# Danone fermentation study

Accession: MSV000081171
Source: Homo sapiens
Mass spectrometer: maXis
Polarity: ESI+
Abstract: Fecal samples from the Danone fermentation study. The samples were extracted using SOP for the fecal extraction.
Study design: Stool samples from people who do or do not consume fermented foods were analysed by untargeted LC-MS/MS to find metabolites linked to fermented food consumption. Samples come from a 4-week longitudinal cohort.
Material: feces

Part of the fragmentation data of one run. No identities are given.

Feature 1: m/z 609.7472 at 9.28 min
81.0296   34
87.0470   27
99.0789   27
117.0915   65
118.0920   42
186.1250   44
215.1446   30
233.1777   31
244.1737   37
273.1907   76
305.8816   25
337.1050   24
351.2191   30
371.2487   38
438.2865   42
447.2952   68
467.3127   23
505.3390   73
513.8611   24
561.3642   35
563.3843   28
582.3725   23
603.4203   26
609.7496   999

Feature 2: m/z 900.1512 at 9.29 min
81.0317   92
99.0802   115
115.0762   116
117.0935   109
157.1051   116
157.1231   99
175.1351   258
215.1428   106
273.1920   110
389.2456   110
447.2873   181
503.3183   122
563.3682   183
621.4139   188
622.4136   126
677.4508   125
679.4610   115
737.5051   87
795.5497   245
796.5491   125
814.5401   169
841.9102   132
842.2829   251
853.5844   183
854.5908   92
891.6345   98
897.6751   224
900.1484   999

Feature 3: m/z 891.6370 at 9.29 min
87.0421   209
99.0803   326
101.0953   461
117.0908   999
157.1205   267
175.1322   677
186.1242   553
215.1477   339
233.1757   546
244.1682   539
273.1858   618
291.2181   245
302.2080   502
331.2303   349
360.7525   225
389.2662   283
447.2994   302
505.3342   326
563.3815   293
621.4209   300
679.4667   358
680.4663   180
737.5047   180
795.5458   275
887.6074   286
888.1049   349
888.6051   261
889.6598   387

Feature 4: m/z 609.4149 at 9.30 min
81.0310   42
87.0412   37
99.0810   46
117.0901   34
157.1087   30
175.1319   45
186.1207   31
267.1725   21
272.1815   22
273.1801   19
302.2218   24
313.1991   22
331.2150   22
389.2441   26
439.3012   22
447.2946   27
505.3334   49
545.3665   20
554.3594   19
561.3628   19
563.3763   20
607.7644   20
609.4153   999

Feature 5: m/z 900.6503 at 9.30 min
87.0452   71
99.0791   86
101.0953   61
117.0905   185
157.1205   160
175.1322   149
255.1594   68
302.2105   82
389.2529   107
445.2791   73
447.2942   140
505.3355   171
506.3389   77
545.3733   67
563.3803   97
621.4190   156
679.4623   250
680.4707   151
737.5029   213
738.5019   107
795.5502   160
841.5824   74
841.9156   89
853.5858   123
891.6412   63
897.6637   179
898.6588   63
900.6522   999

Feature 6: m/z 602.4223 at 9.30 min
81.0306   604
115.0740   323
117.0926   338
118.0955   316
156.0971   510
157.1209   367
175.1312   446
186.1257   978
215.1461   503
233.1886   496
247.8172   367
255.1489   424
267.1782   639
273.1825   999
302.2076   618
331.2284   316
351.2236   654
371.2378   546
389.2510   597
409.2683   402
409.7694   532
437.2869   388
438.2909   668
445.2792   338
447.2898   826
496.8290   323
505.3233   467
525.3470   352

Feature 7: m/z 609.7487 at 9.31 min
81.0314   33
87.0436   18
99.0804   31
117.0903   27
157.1217   28
186.1228   37
215.1463   34
228.8179   20
233.1772   20
244.1652   28
247.8320   87
267.1779   48
272.1764   19
273.6937   20
286.8581   19
302.2076   27
305.8687   18
306.2070   21
325.2185   37
389.2529   19
429.2867   16
447.2899   38
505.3347   22
525.3470   16
563.3695   16
607.7690   27
608.1065   17
609.7506   999

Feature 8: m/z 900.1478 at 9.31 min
99.0812   123
101.0997   95
117.0905   203
175.1321   273
233.1794   130
251.1832   82
255.1586   76
331.2101   91
337.1092   78
389.2485   152
447.2891   142
448.3036   81
505.3324   171
563.3820   278
621.4206   243
679.4654   209
680.4639   80
738.5012   123
795.5443   201
841.5754   122
841.9147   121
853.5900   127
891.6232   76
892.1208   81
892.6536   90
897.6688   129
898.1879   157
900.1516   999

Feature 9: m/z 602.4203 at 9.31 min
81.0310   999
87.0434   459
108.0844   293
117.0927   650
157.1030   251
175.1348   459
186.1283   370
197.1172   276
214.1383   425
215.1463   272
233.1767   264
243.1610   298
247.8324   404
248.1639   515
273.1869   650
302.7069   268
313.2030   280
331.2103   574
342.2167   366
379.2447   238
380.2393   366
389.2504   391
409.2699   446
409.7709   255
438.2800   238
447.2999   905
467.3128   429
599.7314   344

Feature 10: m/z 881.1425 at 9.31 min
87.0423   243
99.0803   450
101.0946   341
108.0860   317
115.0748   328
117.0907   999
137.1072   124
157.1206   184
166.1254   163
175.1309   854
195.1506   218
200.1208   122
204.1550   408
227.2014   160
233.1747   833
234.1778   115
251.1891   128
258.1641   119
262.1963   394
273.2021   145
291.2152   400
320.2321   187
320.7402   227
349.2624   400
350.2583   139
541.3853   133
878.9622   195
879.3032   113

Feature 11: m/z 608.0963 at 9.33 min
87.0449   416
117.0905   843
157.1095   381
175.1356   710
215.1436   641
244.1696   664
248.1660   318
302.2097   497
305.8729   323
365.1264   341
371.2420   323
389.2560   999
409.2613   433
438.2921   364
447.2872   421
467.3146   566
503.3207   624
505.3285   554
525.8594   323
563.3707   757
604.4247   323
605.3837   704
605.4324   433

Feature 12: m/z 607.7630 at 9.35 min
117.0907   917
157.1058   217
157.1176   225
175.1330   674
186.1237   288
215.1462   419
228.8171   251
233.1687   288
247.8280   606
248.1637   445
267.1791   232
267.8473   254
286.8603   580
302.2088   270
306.2109   288
325.2299   318
331.2184   225
363.9131   344
389.2524   389
438.2845   273
447.2952   999
505.3441   266
563.3715   303
564.3893   236
604.4003   374
605.3434   236
605.4346   243
605.4596   258

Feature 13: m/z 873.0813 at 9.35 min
87.0430   141
99.0794   38
115.0762   23
117.0909   48
157.1235   26
175.1310   22
195.1546   22
197.1173   22
200.1235   61
258.1649   51
287.1824   42
331.2206   27
460.2248   22
526.8534   24
533.2574   59
534.2610   42
592.2692   34
593.2716   97
594.2759   42
821.5718   22
827.0777   25
849.5792   52
850.0792   71
850.5814   51
870.0999   364
870.6025   322
871.1019   179
873.0787   999

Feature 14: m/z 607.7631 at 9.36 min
81.0309   731
99.0813   436
101.0972   436
117.0901   516
175.1392   530
186.1270   510
197.1129   416
206.1347   402
233.1775   396
244.1658   597
247.8290   623
267.1714   590
305.8740   979
313.1983   530
344.9062   623
371.2368   872
380.2447   677
389.2490   999
409.2709   396
438.2835   684
447.2910   610
496.3275   543
496.8242   402
563.3752   959
604.9482   496
605.5162   389

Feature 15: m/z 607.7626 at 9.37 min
81.0299   396
99.0799   586
101.0946   376
117.0897   748
157.1022   498
157.1210   324
175.1328   425
186.1259   530
215.1446   607
228.8165   744
244.1656   999
247.8283   704
248.1658   332
267.1740   736
273.1918   501
305.8783   364
313.2021   538
325.2125   344
342.2218   303
389.2477   518
409.2664   789
438.7923   453
447.2948   829
496.8307   356
503.3207   324
563.3787   380
604.4102   813
605.4001   538

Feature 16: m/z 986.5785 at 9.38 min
215.1624   25
330.8820   19
337.1037   82
381.1713   18
465.3539   21
564.3995   20
690.4869   22
737.5037   26
764.5032   19
806.0112   18
820.0341   20
859.7286   18
880.9902   22
901.5894   20
902.1302   31
902.2554   19
902.6232   866
903.0145   39
903.1278   999
903.5051   22
903.6376   276
903.7231   27
904.1320   274
904.6308   151
905.1328   22
964.3205   20
975.0358   22
985.0087   21

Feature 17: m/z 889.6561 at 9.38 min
87.0441   449
99.0794   362
101.0952   334
115.0734   230
117.0908   999
175.1327   837
186.1247   558
215.1454   474
233.1743   564
244.1654   768
273.1882   721
291.2166   252
302.2084   664
331.2279   476
360.2470   276
389.2508   572
447.2947   473
505.3381   343
563.3811   516
621.4197   541
679.4595   429
680.4583   249
737.5012   515
738.5092   268
795.5418   481
853.5850   333
887.5999   769
888.1011   585

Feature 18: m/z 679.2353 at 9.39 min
82.0754   11
177.1150   12
189.1313   12
195.1402   12
199.1143   11
203.1373   18
204.1621   16
291.2057   15
337.1054   624
337.2571   13
338.0505   19
338.1058   132
339.1087   11
365.0302   14
365.1368   999
366.1375   184
367.1007   13
367.1439   36
401.2868   14
439.2082   13
554.8790   12
621.3779   13
631.4115   14
676.4494   16
676.5337   14
677.3450   12
677.4095   169
677.5274   35

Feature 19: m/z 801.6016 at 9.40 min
99.0811   63
115.0732   67
117.0955   46
130.1605   51
157.1120   41
186.1216   42
203.1252   42
227.1981   110
228.2049   94
293.2086   68
295.1856   60
330.2093   45
337.1080   117
365.1357   51
374.2497   63
400.8203   42
583.8824   42
632.4185   46
722.6017   47
744.4996   59
783.5463   46
795.5447   42
797.5736   65
798.5497   55
799.5811   71
799.8014   50
800.0290   45
801.6087   999

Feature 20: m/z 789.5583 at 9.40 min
87.0418   286
123.0922   414
145.0895   242
148.0048   490
157.1190   375
175.1357   439
190.9020   535
203.1281   318
218.1489   248
371.2350   223
445.2338   675
621.7753   255
677.4419   248
689.4460   242
740.5104   280
747.4897   369
763.0084   407
768.5282   331
784.8359   235
785.5183   662
785.9514   382
786.0127   974
786.5380   782
786.8884   280
787.0360   846
787.5504   439
787.5952   465
789.5571   999

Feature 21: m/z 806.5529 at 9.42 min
87.0453   178
99.0808   88
122.0680   53
157.1241   108
175.1324   108
177.1189   114
195.0768   51
248.0480   62
291.2338   64
296.8468   59
304.9905   53
353.0881   66
432.2762   84
441.3021   61
551.9073   64
667.0703   55
718.4935   61
733.2418   59
777.5347   81
802.6111   367
802.8707   152
803.2087   88
803.6066   189
803.9668   62
804.0879   208
804.5309   83
804.5891   141
806.5489   999

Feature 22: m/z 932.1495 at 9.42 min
101.0669   105
157.1000   56
215.1456   63
258.1599   61
291.0904   71
330.2253   90
494.5659   59
516.3428   57
563.3949   54
587.5319   61
679.4514   73
844.5495   86
845.7255   63
851.0502   63
880.6058   159
880.9584   127
881.3185   63
882.3076   83
890.6948   56
928.1725   85
928.5433   63
928.6743   118
929.1703   100
929.3820   83
929.6683   255
930.1703   73
930.5089   68
932.1470   999

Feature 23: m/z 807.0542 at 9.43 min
87.0447   140
99.0803   95
117.0887   177
157.1091   95
157.1253   101
168.9508   40
175.1297   85
182.0695   40
203.1211   44
206.1390   73
215.1486   43
243.1545   51
337.1284   60
338.8429   42
365.1300   43
416.2728   42
465.3585   42
505.3344   44
636.9794   43
785.5401   44
786.0443   65
802.8854   44
803.6105   89
804.0760   126
804.5590   62
805.0863   65
805.5231   160
807.0582   999

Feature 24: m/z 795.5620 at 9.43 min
117.0904   70
157.1239   127
158.1311   43
159.1310   36
160.0750   40
175.1338   92
178.1252   37
190.9023   99
215.1658   37
227.1982   62
234.1695   36
235.1625   60
236.1669   44
264.1829   38
337.1034   74
357.1891   46
358.8145   88
744.5213   38
747.4883   55
768.5302   42
769.0308   41
791.5283   390
791.9068   43
791.9562   48
792.0370   999
792.5368   333
793.0370   185
793.4878   455

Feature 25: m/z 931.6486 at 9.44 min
117.0934   39
175.1361   33
233.1701   36
260.1245   30
261.1062   32
302.1998   28
313.2124   28
337.1034   49
389.2459   27
505.3549   29
563.3699   57
603.4103   40
621.4136   40
679.4767   37
810.4065   28
874.9227   33
880.2834   59
880.5760   59
886.6002   28
911.6276   32
920.6448   32
928.1537   35
928.6648   35
929.0607   36
929.1650   226
929.6724   210
929.7501   42
931.6454   999

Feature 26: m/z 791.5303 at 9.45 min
81.0310   125
115.0732   171
117.0924   109
157.1216   281
158.1303   62
177.1213   73
190.8974   98
233.1686   63
235.1597   70
261.7093   106
264.1832   68
338.1045   68
365.1443   100
445.2179   65
471.2732   63
475.3049   70
541.4292   67
739.5044   62
748.4885   63
768.5460   62
768.5863   62
769.0347   80
770.0439   67
787.5965   76
788.5432   109
789.0519   458
789.5507   264
791.5349   999

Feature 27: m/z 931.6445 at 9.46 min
117.0920   43
157.1206   21
175.1337   24
272.0078   17
291.2216   25
337.1084   29
389.2515   29
423.3699   16
447.2914   24
503.3264   16
505.3329   20
506.3371   30
534.8519   18
561.3474   25
563.3808   48
622.4277   21
677.4462   24
679.4557   17
737.5153   18
795.5427   17
796.5603   17
843.5407   18
880.5914   28
928.1578   25
929.0466   16
929.1701   177
929.6663   164
931.6467   999

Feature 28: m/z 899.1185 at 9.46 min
81.0296   71
87.0443   593
117.0922   145
175.1312   118
200.1246   97
261.1632   102
621.4168   79
679.4832   105
795.5551   98
796.5390   98
815.0551   74
821.5852   97
841.5589   130
841.9171   297
842.1080   71
842.2548   266
842.5786   185
849.5627   71
878.5993   493
879.0959   301
879.6071   100
880.1202   77
895.5991   79
896.6491   192
897.1403   156
897.3085   102
897.6104   166
899.1232   999

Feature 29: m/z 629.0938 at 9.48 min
81.0303   47
117.0889   91
175.1349   31
176.1350   50
186.1197   31
190.9027   28
215.1426   48
233.1742   38
247.8296   73
255.1604   42
267.1832   61
273.1808   57
302.1973   38
313.1992   50
331.2080   38
350.2311   29
371.2370   32
387.2389   29
389.2512   41
390.2591   35
447.2943   61
525.3530   35
621.4283   95
625.5053   29
627.0874   38
627.4250   41
627.5167   33
629.0979   999

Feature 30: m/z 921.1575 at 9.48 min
81.0326   372
87.0456   332
99.0798   344
101.0959   384
115.0747   510
117.0912   999
157.1254   365
175.1328   669
215.1529   253
233.1743   547
244.1696   496
273.1889   510
302.2079   559
319.9293   234
331.2311   330
360.7548   234
447.3046   288
563.3801   435
565.9658   267
619.4064   297
621.4169   487
677.9736   438
679.4647   316
737.4977   337
789.9914   744
795.5484   227
916.6161   271
917.1223   576

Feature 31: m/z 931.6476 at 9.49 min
115.0777   13
117.0883   20
175.1309   16
186.1251   12
215.1445   13
233.1690   10
244.1686   15
291.2205   17
360.2578   9
496.3349   10
505.3433   12
563.3829   18
621.4154   19
679.4584   23
737.5079   22
795.5424   21
880.2894   10
880.6207   13
911.6292   11
913.6437   12
920.6507   14
928.1655   27
928.6580   32
928.7233   11
929.1627   183
929.3023   12
929.6698   223
931.6451   999

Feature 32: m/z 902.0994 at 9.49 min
81.0293   13
87.0443   120
203.1305   41
389.2488   13
561.3525   14
621.4207   13
766.5031   17
815.5394   17
841.9140   39
842.2625   28
842.5876   13
849.5649   15
851.0756   14
853.5811   13
856.0745   19
856.5977   14
878.5987   90
879.0944   83
879.6091   42
898.2838   16
898.6631   16
898.9313   20
899.1196   219
899.5414   26
899.6259   166
899.9434   30
900.1327   142
902.1004   999

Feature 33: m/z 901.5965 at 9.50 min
81.0298   23
87.0437   166
115.0735   22
145.0871   25
159.1414   32
229.1370   15
233.1791   34
365.1336   22
399.2462   15
679.4524   14
737.5025   19
823.5424   15
841.5795   25
841.9141   30
842.2280   35
842.2692   26
843.5662   15
850.0806   16
878.6057   42
879.0933   93
879.5986   16
880.1057   20
898.6478   17
898.9548   26
899.1187   189
899.2745   19
899.6249   276
901.6005   999

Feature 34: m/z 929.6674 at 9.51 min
87.0447   100
99.0784   157
117.0903   232
331.2308   79
365.1332   94
371.2372   86
389.2538   270
447.2914   268
505.3323   127
563.3723   126
621.4188   178
622.4151   131
679.4600   202
680.4696   108
681.4732   94
735.4985   81
737.5032   255
738.5049   113
795.5392   178
844.0676   95
853.5905   126
854.5903   96
880.6083   87
926.6812   102
927.2025   147
927.6882   172
928.1573   149
929.6745   999

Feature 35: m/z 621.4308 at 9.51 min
81.0307   249
99.0796   161
117.0900   657
175.1347   181
186.1253   250
215.1448   158
244.1639   380
247.1600   107
247.8286   172
248.1562   121
267.1774   278
302.2091   233
387.2401   198
389.2473   276
409.2658   109
409.7657   201
447.2928   132
496.3248   130
496.8345   115
505.3354   419
554.3756   137
563.3705   121
618.4022   124
618.7516   160
619.0818   311
619.3646   999
619.4284   393
619.7524   158

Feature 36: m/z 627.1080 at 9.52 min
99.0795   401
117.0907   688
157.1255   282
175.1301   454
215.1434   389
233.1753   373
247.8316   774
248.1632   258
255.1512   413
267.1769   999
302.2088   274
305.8724   954
344.8969   344
371.2378   307
387.3777   270
389.2526   360
409.2712   364
409.7665   442
447.2919   807
505.3304   704
554.3721   266
563.3710   389
604.4152   258
621.4186   831
621.7711   369
622.0997   295
627.1074   467

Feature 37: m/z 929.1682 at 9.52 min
87.0423   108
99.0801   140
101.0975   81
117.0899   237
157.1209   71
233.1814   88
302.7121   71
313.2039   78
389.2462   127
447.2904   131
505.3391   214
563.3740   162
564.3875   121
621.4221   213
622.4196   124
661.4478   72
679.4589   315
680.4717   97
737.4984   306
738.5014   115
795.5429   214
796.5512   119
854.5891   108
911.6270   168
925.1093   90
926.6972   76
927.1803   133
929.1685   999

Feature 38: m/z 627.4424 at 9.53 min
81.0310   774
87.0445   379
99.0801   681
117.0892   607
175.1311   426
186.1250   786
190.9032   355
215.1430   361
233.1773   472
244.1668   484
247.8284   842
248.1630   469
267.1746   796
273.1846   345
286.8601   398
306.2070   453
325.2143   318
380.2524   290
389.2513   567
409.2676   527
438.2941   416
447.2932   999
467.3075   444
496.8208   321
505.3359   552
554.3726   339
563.3584   404
621.4241   614

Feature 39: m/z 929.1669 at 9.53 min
81.0329   53
99.0797   65
117.0912   131
175.1309   95
186.1235   57
233.1728   65
302.2100   61
313.1943   52
331.2056   56
389.2555   99
447.2910   171
448.2959   62
505.3294   177
563.3701   182
564.3874   69
621.4206   183
622.4225   50
679.4578   210
737.5010   218
795.5388   116
796.5511   81
853.5843   116
854.5959   91
911.6310   90
912.6315   80
926.6829   87
927.1867   77
929.1703   999

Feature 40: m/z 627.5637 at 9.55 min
81.0457   660
87.0622   254
101.1157   391
117.1125   999
157.1508   491
175.1670   322
186.1572   439
190.9365   267
215.1877   278
233.2188   325
247.8758   724
248.2108   383
267.2302   293
291.2708   275
305.9315   259
331.2907   296
351.2910   328
389.3252   613
447.3776   550
467.3996   328
467.9031   412
496.4246   375
503.4141   254
505.4289   558
524.4387   259
621.5383   552
622.5599   389
627.5621   460

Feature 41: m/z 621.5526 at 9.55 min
81.0462   297
87.0613   266
99.1000   431
117.1144   522
157.1549   229
175.1656   300
186.1584   291
233.2201   298
244.2167   187
247.8786   906
267.2263   217
273.2384   209
313.2592   212
331.3021   239
351.2916   209
380.3199   276
389.3317   275
409.8470   285
438.3693   227
438.8732   236
447.3798   423
496.4240   199
505.4333   313
563.4877   209
618.8601   298
619.2022   219
619.4860   999
619.5544   315

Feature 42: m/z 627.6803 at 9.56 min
81.0617   421
99.1160   474
117.1355   883
175.1991   513
186.1954   999
190.9754   537
215.2267   389
228.9001   328
233.2607   435
244.2583   932
247.9241   768
248.2578   502
267.2792   678
305.9904   659
306.3166   335
325.3416   594
331.3480   409
389.4003   379
409.4210   317
409.9269   314
438.4511   368
447.4625   786
496.5278   321
505.5325   324
563.5909   687
564.6000   314
621.6548   853
622.6629   363

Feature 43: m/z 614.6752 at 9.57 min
81.0614   384
87.0765   497
99.1178   381
101.1347   201
108.1265   999
115.1187   142
117.1343   814
137.1588   616
157.1814   163
166.1902   450
175.2011   609
177.1875   113
186.1961   252
195.2228   234
195.8782   358
206.2207   108
215.2339   324
233.2644   384
259.9458   111
273.2897   252
291.3281   135
389.4002   158
447.4616   201
505.5310   196
563.5937   194
611.6216   238
612.1225   203
612.6336   286

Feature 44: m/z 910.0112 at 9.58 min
87.0769   678
99.1190   354
101.1336   535
108.1272   211
115.1200   472
117.1336   804
118.1406   184
137.1591   178
159.2072   165
166.1903   247
175.2005   999
176.2041   165
195.2236   178
204.2282   189
215.2462   198
217.2638   176
224.2541   349
224.7568   162
233.2620   637
253.2860   170
262.2989   453
262.8008   247
291.3304   351
349.3868   236
407.4507   206
417.4010   241
483.5328   156
893.9631   156

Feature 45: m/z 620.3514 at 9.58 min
81.0644   799
99.1155   316
117.1345   999
175.1991   316
186.1953   538
228.9025   290
233.2641   309
244.2624   313
247.9228   757
248.2625   516
267.2810   326
273.7916   361
305.9908   387
331.3378   435
371.3821   445
380.3867   558
389.4008   742
409.4168   467
409.9207   348
438.4498   574
438.9606   364
447.4606   703
467.4910   780
496.5125   580
505.5212   461
563.5922   629
617.6426   306
618.1276   342

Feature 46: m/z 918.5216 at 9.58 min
87.0760   259
99.1183   391
101.1352   608
115.1192   267
117.1349   999
157.1812   303
175.1993   858
186.1938   290
215.2281   453
233.2658   608
244.2582   552
273.2921   655
291.3251   317
302.3221   311
331.3542   449
389.4019   291
418.4499   310
447.4643   587
505.5337   676
563.5953   488
621.6577   594
679.7189   504
737.7852   495
738.7873   274
795.8483   630
853.9144   440
911.9751   285
916.9737   778

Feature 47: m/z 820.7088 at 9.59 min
87.0599   49
99.0974   74
108.1076   78
115.0982   54
117.1118   157
157.1529   104
175.1651   148
206.1783   60
233.2209   79
264.2349   49
293.7606   40
337.1638   47
365.2039   41
764.3419   168
764.6696   183
764.9988   95
765.2560   57
765.3386   73
765.6821   38
798.2057   82
816.7540   65
817.1954   40
817.3651   40
817.7095   49
818.2304   394
818.5900   45
818.7379   246
820.7103   999

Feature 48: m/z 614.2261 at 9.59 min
81.0453   453
87.0583   315
99.0999   506
101.1149   381
108.1053   519
115.0951   411
117.1114   999
137.1295   700
157.1351   240
166.1623   345
175.1653   414
176.8246   217
186.1574   240
195.8429   460
215.1907   503
224.2114   207
233.2186   437
244.2047   299
253.2406   220
273.7354   227
302.2686   204
389.3264   319
447.3739   605
456.4077   233
505.4333   286
563.4799   384
611.5021   717
612.5448   237

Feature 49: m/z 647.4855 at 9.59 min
79.0792   18
99.0971   13
117.1104   42
137.1293   14
171.0923   19
186.1579   14
195.1883   14
232.1452   16
240.8435   21
253.0935   16
264.2065   14
266.7344   19
331.2732   15
337.0769   22
337.1059   28
337.1686   999
338.1719   133
352.7823   18
363.2463   15
438.8665   17
447.3940   30
448.3879   20
528.3149   16
583.6313   18
624.5304   15
645.5663   17
645.6012   15
647.4864   181

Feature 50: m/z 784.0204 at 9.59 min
87.0589   81
117.1134   146
157.1496   91
175.1688   49
200.1646   50
331.2791   50
337.1672   42
351.8063   49
383.3412   43
445.3451   67
447.3943   50
467.4019   52
486.3746   57
496.4381   95
505.4218   81
525.9584   43
762.6407   45
780.6368   57
780.6926   52
781.3564   91
781.6947   158
781.9308   44
782.0357   149
782.3008   44
782.3630   260
784.0247   999

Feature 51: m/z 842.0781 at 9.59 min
99.1031   43
291.2658   43
306.2706   39
313.2648   41
337.1682   324
338.1690   70
365.1992   48
447.3723   48
525.4580   57
563.4755   52
621.5336   79
670.5894   45
671.6030   41
737.6417   43
783.0181   75
783.3300   67
783.6972   64
784.0056   115
784.3530   52
784.6971   49
785.0276   41
795.7015   67
821.2025   47
827.3886   48
838.4265   72
840.0905   178
840.4284   150
842.0808   999
